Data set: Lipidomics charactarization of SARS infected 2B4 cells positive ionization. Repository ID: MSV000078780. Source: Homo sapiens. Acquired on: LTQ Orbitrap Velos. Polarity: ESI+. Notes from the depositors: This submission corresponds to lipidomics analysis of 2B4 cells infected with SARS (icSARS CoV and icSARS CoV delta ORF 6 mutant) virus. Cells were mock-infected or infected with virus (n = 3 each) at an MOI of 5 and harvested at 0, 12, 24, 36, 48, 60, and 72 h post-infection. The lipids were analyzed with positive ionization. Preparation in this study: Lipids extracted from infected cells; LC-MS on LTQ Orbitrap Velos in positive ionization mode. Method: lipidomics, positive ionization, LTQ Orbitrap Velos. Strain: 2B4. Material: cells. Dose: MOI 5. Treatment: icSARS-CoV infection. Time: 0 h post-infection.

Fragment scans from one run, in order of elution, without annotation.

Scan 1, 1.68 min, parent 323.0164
large:
305.1520 306.1559
medium:
253.1703 287.2112 287.9572 295.2913 304.2992 314.3376
small:
208.0485 210.9316 217.2052 249.0372 263.2664 266.0416 267.0791 279.0723 293.1357 313.2060

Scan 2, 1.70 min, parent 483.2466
large:
415.1707 465.1210
medium:
227.0558 466.2172 474.0105
small:
199.0740 385.3040 411.0731 416.1187 423.3087 439.2816 441.2410 447.0476 450.8446 453.2642 455.1442 472.3344 474.7656

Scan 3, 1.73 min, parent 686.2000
large:
429.0790 430.0708 431.0764 668.7578
medium:
357.1125 642.2767 651.5578 674.2630 674.8808 676.8015
small:
295.2354 343.0143 355.0687 356.0658 614.4093 624.0728 667.7917 669.5363

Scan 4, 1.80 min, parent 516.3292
large:
481.0123 498.2104 499.2438
medium:
463.1058 472.1884 501.2454 504.2452 506.9708
small:
425.2979 426.3095 456.0875 458.2491 459.3382 460.2809 473.3188 479.6790 500.2419 508.0809

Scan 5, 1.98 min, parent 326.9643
large:
250.9575
medium:
174.9523 309.1570
small:
133.0796 177.1026 253.2273 267.2269 271.2173 283.1253 291.2301 310.1644

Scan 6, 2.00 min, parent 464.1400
large:
446.1059 447.2094
medium:
455.0534 455.8679
small:
197.0379 301.2777 303.0039 363.0268 364.3773 374.0486 404.2511 420.3327 421.4602 429.4722 433.4469 434.4201 436.3739 450.1787

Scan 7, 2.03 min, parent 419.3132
large:
127.0648 275.1243 363.1320 401.1209 402.1230
medium:
265.2221 293.1924
small:
149.0358 297.1595 345.2620 359.1689 361.6935 375.1764 381.2870 383.2628 403.0680 410.0072 410.8553

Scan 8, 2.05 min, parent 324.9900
large:
307.1668
medium:
251.1698 255.1927 265.1451 269.1559 279.2773 289.2192 297.1516 308.1730
small:
163.1284 211.1132 233.2126 253.2466 263.0415 281.2803 283.2071 290.2272 295.3527

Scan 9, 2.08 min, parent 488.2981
large:
415.1554 470.1577 471.2452
medium:
400.9949 429.1960 488.2988
small:
281.2560 413.2184 416.0627 432.1032 442.1276 444.2036 445.3263 453.3621 463.0045 466.5007 478.7572 479.7520

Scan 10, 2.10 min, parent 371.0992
large:
285.0083 355.0684
medium:
91.0570
small:
149.0437 266.9999 268.9776 281.0485 284.9678 285.0458 299.0594

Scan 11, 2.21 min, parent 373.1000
large:
187.0949 287.0051 357.0644
medium:
91.0571 283.2608 285.0073 286.0077
small:
110.1133 111.0440 116.9405 150.9075 173.8092 179.1909 194.0198 231.2035 284.2676 301.0618 368.1986

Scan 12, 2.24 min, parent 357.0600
large:
287.0051 357.0650
medium:
91.0570 108.0439 285.0081 286.0081
small:
93.0535 245.0769 268.9946 270.9738 341.0333

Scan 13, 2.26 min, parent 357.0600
large:
268.9767 339.0814
medium:
267.0365 268.0298 285.1914 327.0307 340.0481 340.9796
small:
115.0718 206.9947 215.0560 227.1872 245.1404 254.2275 265.1862 286.8294 297.1440 325.3644

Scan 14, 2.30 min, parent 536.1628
large:
149.0441 281.0497 299.0602 415.0340
medium:
167.0546 344.9744 359.0267
small:
221.0830 223.0624 225.0413 239.0937 326.9631 341.0154 355.0669 520.9166

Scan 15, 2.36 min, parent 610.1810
large:
285.0081 355.0678
medium:
149.0442 221.0830 239.0934 281.0499 299.0602
small:
91.0571 167.0546 225.0418 268.9782 344.9738 400.9830 415.0340 418.9928

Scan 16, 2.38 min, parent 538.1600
large:
149.0441 281.0497 282.0495 283.0468 299.0599 300.0609 301.0574 346.9724 417.0323 521.9161
medium:
151.0406 167.0544 221.0818 344.9716 345.9774 361.0240 460.9479 522.9135

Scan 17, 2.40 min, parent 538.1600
large:
505.1218 521.1715
medium:
520.2936
small:
281.0557 281.9964 283.1136 433.3179 519.3499 521.9324 523.0147 529.4666

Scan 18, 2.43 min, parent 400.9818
large:
300.1681 383.3275 385.8728
medium:
299.2026 301.2820 311.3634 329.1420 341.0214 355.2277 357.1190 365.3429 382.3359 384.2891
small:
255.2118 326.9642 358.9160 371.2310 373.3268

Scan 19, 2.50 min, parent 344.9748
large:
327.1293
medium:
326.2438 328.9818
small:
213.0881 226.1686 233.1518 249.2691 283.1054 285.2541 301.1677 309.2567 313.2603 315.1368 317.2590 328.1956

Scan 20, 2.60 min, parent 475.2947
large:
419.1816
medium:
416.2199 457.2629
small:
363.1876 378.9503 415.1218 419.8400 431.1568 458.1733 465.9558 466.7490

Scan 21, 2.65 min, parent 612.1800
large:
285.0088 287.0053 355.0684 356.0684 357.0653
medium:
149.0437 221.0831 223.0784 239.0930 281.0489 283.0470 286.0093 299.0599 301.0555
small:
91.0573 167.0542 241.0939 402.9811

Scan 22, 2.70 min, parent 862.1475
large:
827.1473 845.1911
medium:
834.8252 841.3027
small:
625.3610 659.5604 675.5699 677.6213 721.6077 762.5092 800.3746 818.7852 820.2374 830.6482 834.0091 843.6442 845.9984 846.6280

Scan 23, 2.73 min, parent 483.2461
large:
415.2027 465.0762 466.1222
medium:
439.2268 474.8862
small:
227.2097 359.1349 369.2330 385.3347 422.2426 423.2122 447.2107 447.9942 452.4362 453.1351 462.0992 466.8882 474.0857

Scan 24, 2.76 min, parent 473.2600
large:
413.0757
medium:
94.0817 107.1130 234.7980 270.2214 287.1581 313.9942 333.8248

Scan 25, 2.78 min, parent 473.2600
large:
413.2399 429.2039 431.0617 455.2524
medium:
414.2227 416.3461 417.3272 427.1582 451.8597 456.3184 463.9261 465.1481
small:
371.2159 391.2274 397.4752 445.0981 452.7187 457.2801

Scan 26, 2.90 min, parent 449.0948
large:
431.1426 432.1322 433.0997
medium:
367.2671 393.1364 404.8177 413.1846 419.1014 430.3784 440.3640
small:
277.1320 351.2460 396.2804 403.3741 406.4638 407.2922 414.2338 439.3203

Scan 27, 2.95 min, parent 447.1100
large:
431.0955
medium:
429.2261 430.1752
small:
289.1358 343.1490 403.2927 431.8680 437.8604 438.9021

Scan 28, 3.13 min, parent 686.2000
large:
429.0657 430.0987 431.0676
medium:
357.0761 588.4043 642.2289 668.3057 669.2877 674.4109 677.5306
small:
283.0663 341.1473 342.0022 343.0258 355.1071 356.1070 447.1921 626.2991

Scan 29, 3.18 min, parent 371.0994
large:
285.0081 355.0679
medium:
91.0570
small:
111.0430 149.0450 268.2614 268.9768 281.0491 299.0594 339.0394 371.0978

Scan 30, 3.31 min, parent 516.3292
large:
460.2961 481.1418 498.2416 499.3058
medium:
415.1737 457.1233 463.1694 472.2514 473.2449 480.1996 482.3863 487.7391 494.2799 502.3168 506.8242 507.8134
small:
435.1323 470.4048

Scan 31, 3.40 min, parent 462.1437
large:
445.1035
medium:
444.0710
small:
403.0056 453.3487

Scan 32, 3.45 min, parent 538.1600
large:
505.1083 521.1523
medium:
520.2217
small:
281.1118 282.0341 282.9917 519.4564 521.9876

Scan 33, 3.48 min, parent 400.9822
large:
300.1910 383.2265 384.1888 386.0096
medium:
283.1947 299.1218 301.1511 365.3313 382.2940 392.6640
small:
199.0340 311.2871 329.1723 341.1725 355.2908 357.1762 359.2699 385.1291

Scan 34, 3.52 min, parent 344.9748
large:
327.0952
medium:
326.1835 328.9526
small:
298.2957 309.2493 314.9146 328.2461

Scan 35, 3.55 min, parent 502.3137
large:
361.2799 484.2495 485.3819
medium:
415.3218 493.9366
small:
264.1829 281.0903 424.7869 427.3235 443.2281 458.3451 459.4064 466.2094 467.2299 472.3719 475.8397 493.2343 498.3239

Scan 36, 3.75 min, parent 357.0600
large:
268.9543 339.1557
medium:
245.1698 266.8805 268.0974 299.0923 340.1938 341.1936
small:
115.0428 133.0265 135.1518 239.0739 269.9157 283.2843 285.1408 287.0177 300.3150 329.0658

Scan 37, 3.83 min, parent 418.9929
large:
127.1367 275.0936 293.1797 363.2308 400.4852 401.1537
medium:
149.0750 282.8849 302.9007 375.3278 376.4386 402.2351
small:
307.0748 357.2802 361.0402 373.2475 377.1801 403.0001

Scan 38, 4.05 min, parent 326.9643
large:
133.0175 177.0708 250.9746 309.1805
medium:
89.0534 174.9381 221.1053 239.1010 283.1522
small:
136.0710 253.1845 265.0755 267.2881 281.2246 291.1445 308.1646 310.1762 318.3393

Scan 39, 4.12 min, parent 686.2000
large:
429.0769 430.1790 431.0721
medium:
355.0757 357.1110 668.3417
small:
221.0566 297.1219 341.1151 342.1208 342.9787 356.0993 447.1729 491.1072 642.1652 651.3083 653.1689 669.2083

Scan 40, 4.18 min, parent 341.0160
large:
322.2314 323.1929 325.9567
medium:
147.0624 177.1414 295.2568 325.1501
small:
103.1236 132.9868 163.0959 235.1406 253.2071 265.1190 267.1927 285.1616 297.1994 305.2631 309.3544

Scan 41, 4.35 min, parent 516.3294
large:
379.9361 430.9344 498.3095 499.2457
medium:
415.2393 472.2810 480.4609 481.3090 507.1949 508.0959
small:
380.9348 431.9746 460.2760 463.0345 473.2416 474.2885 486.5926 500.9962

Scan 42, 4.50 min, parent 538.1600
large:
505.1223 521.0951
medium:
283.0244
small:
281.0516 282.0197 504.2805 519.6790

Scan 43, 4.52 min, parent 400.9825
large:
300.1403 371.1393 383.2191 385.9884
medium:
299.1630 301.2265 341.2303 365.2422 382.4113 384.1540 392.9109
small:
201.1330 298.2358 327.1006 355.1534 356.2099 357.1808 396.2885

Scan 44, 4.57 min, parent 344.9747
large:
327.1294
medium:
326.2460 328.1466 328.9662
small:
241.2904 273.0395 285.0946 288.2276 299.3042 309.1768 315.0305 317.0812

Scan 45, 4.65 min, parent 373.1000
large:
357.0596
medium:
355.1886 356.1297
small:
313.1880

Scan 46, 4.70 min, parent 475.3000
large:
419.2144
medium:
363.2203 445.1844 457.1725 458.1876
small:
415.3011 416.1501 431.1628 466.6983

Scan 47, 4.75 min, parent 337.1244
large:
319.1337
medium:
301.2347 307.1052 318.2462 320.1563
small:
211.1332 213.1042 237.2372 249.1138 265.0648 266.9748 277.2599 281.1898 291.2705 293.8925 295.1784 309.2185 328.2501

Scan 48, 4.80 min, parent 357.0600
large:
245.1586 268.9738 339.1805
medium:
115.0878 227.1331 265.2242 267.0964 283.1725 287.0134 297.0089 311.2133 329.2138 340.1268 341.0179
small:
254.1977 267.9448 315.0916 321.0800

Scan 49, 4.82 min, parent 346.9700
large:
329.1306
medium:
108.0914 221.1704 338.2974
small:
209.2047 229.0430 239.1400 287.2216 291.0121 301.3089 303.2268 305.2160 311.2311 317.1354 319.2084 330.0433 331.0108 339.6543

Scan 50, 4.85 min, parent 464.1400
large:
446.1232 447.1336
medium:
429.1624 455.1496
small:
184.0927 349.9174 375.2903 400.3793 404.1055 405.1490 418.1261 428.1952 431.1238 433.2531 434.2289 453.1950 455.7868 458.9207

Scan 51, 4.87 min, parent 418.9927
large:
363.1486 389.1120 401.1187
medium:
127.1171 275.0976 293.1902 383.1934 400.2635 402.2537 403.1033
small:
148.9893 265.2569 306.8744 359.2107 373.1426 374.3849 409.7921 410.9753

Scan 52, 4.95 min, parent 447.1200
large:
431.0914
medium:
429.2182 430.2185
small:
174.9046 289.2353 343.0422 401.2599 417.2181 428.2796

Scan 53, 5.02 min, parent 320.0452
large:
302.3478 303.0626
medium:
285.0079 301.2790
small:
151.1966 201.2513 211.0695 218.0284 244.1020 248.1528 249.1814 250.1517 257.2601 274.1311 284.1721 289.9070 303.8720 311.3405

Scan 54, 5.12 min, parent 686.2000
large:
429.0804 431.0932
medium:
341.0582 357.0898 430.1005 668.3234
small:
221.0441 341.9750 343.0385 355.1842 356.0810 359.6573 468.5474 588.1397 645.1089 653.1407 667.6740 669.2522

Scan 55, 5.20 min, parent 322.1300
large:
228.9213 251.1033 252.1840 281.0220 287.1748 305.0666
medium:
227.9694 304.1982
small:
207.0171 208.0496 209.1229 248.9776 257.2094 281.9841 283.0358 294.1685 299.1318 312.9558

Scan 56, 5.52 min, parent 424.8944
large:
158.8995
medium:
406.0580 407.0575
small:
310.9964 330.8303 365.1276 383.7318 389.0610 408.0143

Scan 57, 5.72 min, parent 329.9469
large:
288.8789 312.0401
medium:
311.2008 313.0103
small:
163.0602 215.9164 229.0742 252.0396 253.0201 253.9747 269.0560 286.0883 288.1815 294.1529 299.2148 306.8712 320.3152 321.2008

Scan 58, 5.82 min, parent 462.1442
large:
367.9339 420.8539 443.9979 445.0372
medium:
427.2140
small:
118.9700 348.0552 368.9267 385.9292 401.9291 402.9036 419.9461 426.2374 432.1536 433.9740 438.7225 445.6635 453.4798

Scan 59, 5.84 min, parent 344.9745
large:
327.1227
medium:
250.8085 326.1880 328.0840 328.9604
small:
150.9893 155.1344 173.1000 230.9822 273.1892 274.1985 275.0751 285.0594 288.3191 299.2032 301.2021 309.3387 315.1545

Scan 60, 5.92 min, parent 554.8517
large:
460.8704
medium:
441.0498 494.9093 513.9571 536.5322 537.2203 538.1384
small:
461.7950 478.8171 498.9686 509.4622 510.5866 511.4082 513.0709 519.1741 532.0715 545.8369 546.9254

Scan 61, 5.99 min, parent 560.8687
large:
158.9857 446.9803 466.9024 542.3264 543.2221 544.1922
medium:
424.9496 429.1044 489.3955 519.8542 525.1190 531.4244 547.9214 551.7405 560.8628
small:
449.1964 530.3217 536.4006

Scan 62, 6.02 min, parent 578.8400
large:
158.9080 464.9287 560.4547 561.2305 562.0532
medium:
484.7230 533.3432 537.1129 537.8861 543.2443 544.3867 548.9518 563.1743 570.0748
small:
518.3984 534.3821 535.1768 551.0176

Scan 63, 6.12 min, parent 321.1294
large:
302.9711 303.9829
medium:
209.0577 227.0965 251.1481 275.1161 285.1460 291.2688 312.1261
small:
133.1523 146.9579 207.1057 210.9741 249.1121 261.1226 279.3017 293.2130 312.8512

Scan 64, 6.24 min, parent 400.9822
large:
371.1987 383.1675 384.0789
medium:
201.0149 299.1257 300.1691 301.1531 306.8860 327.2344 328.2601 329.2561 341.1079 360.0266 365.1298 382.2431 385.9814
small:
287.0350 311.2929

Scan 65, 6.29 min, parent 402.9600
large:
288.8735 308.8629 385.2000 386.0450 387.9292
medium:
283.2826 326.9313 343.1138 347.1936 357.1778 358.9579 361.9014 384.1857 386.9907 394.0966
small:
249.2028 297.2132 367.0895

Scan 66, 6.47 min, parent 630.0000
large:
612.3102 613.0442
medium:
488.1039 515.9833 588.7326
small:
517.0156 527.9933 570.0495 585.4722 586.4232 587.5574 589.7536 594.0798 595.1314 599.0609 607.9722 611.2845 620.8293

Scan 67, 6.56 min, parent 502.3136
large:
361.2823 460.8678 461.8353 484.2924 485.2230
medium:
415.1632 479.0508 485.9226 493.1934 494.1791
small:
388.2119 389.0870 407.9322 408.9455 442.0468 459.9247 466.2594 479.9097

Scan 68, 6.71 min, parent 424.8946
large:
158.9212 407.1620
medium:
406.1604
small:
310.1611 311.0136 330.8546 351.1772 365.1567 379.2041 382.3392 383.9694 388.1201 389.1582 395.3307 396.2614 397.1737 408.0270 416.2201

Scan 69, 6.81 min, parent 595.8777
large:
554.8288 578.1955 579.0403
medium:
482.0135 501.8508 503.1999 552.3176 561.3685 572.8900 577.3284 586.9743
small:
399.3702 472.2240 481.3419 535.2399 550.3620 551.4258 587.8251

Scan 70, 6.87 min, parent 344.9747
large:
327.0945
medium:
326.0789 328.1107 328.9804
small:
193.1642 231.1905 250.9265 275.0599 285.1087 299.1725 300.9762 309.1178 313.2137 315.0050 317.1375

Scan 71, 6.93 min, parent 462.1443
large:
427.1429 444.0924 445.1089
medium:
420.8703
small:
347.9445 367.9742 369.0248 385.9304 391.2070 402.1556 403.0157 416.0618 418.2654 426.2635 432.2588 446.1514 453.1466 453.8934

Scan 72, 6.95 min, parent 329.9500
large:
288.9191 311.1756 312.1580 313.1141
small:
211.1281 215.2412 229.1651 253.0723 254.0195 269.1294 283.1277 284.2098 293.2414 294.1319 295.1975 299.0743 301.1111 302.1492

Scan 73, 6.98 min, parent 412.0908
large:
323.2288 394.1246 395.1184
medium:
298.1315 330.0310 342.2099 402.9839 403.8419
small:
337.2256 351.2137 352.1330 356.1569 366.3452 368.1887 370.1209 377.2275 384.2516 395.9480

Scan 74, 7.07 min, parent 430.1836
large:
413.1374
medium:
119.0408 120.0310 318.9099 320.8906 341.9917 412.1466
small:
158.9017 208.9632 279.1883 309.0964 310.1151 311.2745 319.9572 340.9756 359.9883 395.2545 413.7691
